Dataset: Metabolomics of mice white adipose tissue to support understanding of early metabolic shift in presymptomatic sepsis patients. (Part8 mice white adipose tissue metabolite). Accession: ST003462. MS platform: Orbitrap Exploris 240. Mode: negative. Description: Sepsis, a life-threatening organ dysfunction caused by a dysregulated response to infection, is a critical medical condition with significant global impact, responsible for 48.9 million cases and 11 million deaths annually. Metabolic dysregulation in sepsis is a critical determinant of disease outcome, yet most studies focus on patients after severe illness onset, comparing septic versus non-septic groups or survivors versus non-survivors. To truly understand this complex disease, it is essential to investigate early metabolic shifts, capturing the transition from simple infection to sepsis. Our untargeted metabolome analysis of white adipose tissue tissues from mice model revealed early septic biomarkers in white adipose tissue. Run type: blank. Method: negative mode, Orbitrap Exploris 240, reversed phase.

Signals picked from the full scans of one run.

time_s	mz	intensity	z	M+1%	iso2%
328	159.916	3.0e4	-	-	-
328	205.936	2.7e4	-	-	-
328	245.887	2.4e4	-	-	-
328	517.779	2.3e4	-	-	-
329	122.894	6.3e4	-	-	-
329	169.925	5.6e4	-	-	-
329	224.895	5.6e4	-	-	-
329	289.934	5.2e4	-	-	-
329	185.875	4.5e4	-	-	-
329	237.931	3.1e4	-	-	-
329	159.897	3.0e4	-	-	-
329	163.897	2.8e4	-	-	-
329	673.705	2.5e4	-	-	-
329	222.985	2.4e4	-	-	-
330	334.961	8.2e4	-	-	-
330	317.091	8.2e4	-	-	-
330	465.983	5.0e4	-	-	-
330	580.911	4.1e4	-	-	-
330	147.939	3.6e4	-	-	-
330	611.914	3.0e4	-	-	-
330	89.941	2.9e4	-	-	-
330	636.920	2.4e4	-	-	-
331	335.043	1.2e5	-	-	-
331	305.989	1.1e5	-	-	-
331	325.014	9.8e4	-	-	-
331	473.988	9.1e4	-	-	-
331	299.919	8.0e4	-	-	-
331	309.984	7.9e4	-	-	-
331	398.163	6.4e4	-	-	-
331	462.165	5.8e4	-	-	-
331	340.008	5.6e4	-	-	-
331	265.083	5.6e4	-	-	-
331	189.940	5.6e4	-	-	-
331	75.009	5.6e4	-	-	-
331	449.172	5.2e4	-	-	-
331	203.087	3.9e4	-	-	-
331	324.065	3.3e4	-	-	-
331	326.048	3.2e4	-	-	-
331	280.028	3.2e4	-	-	-
331	454.027	3.2e4	-	-	-
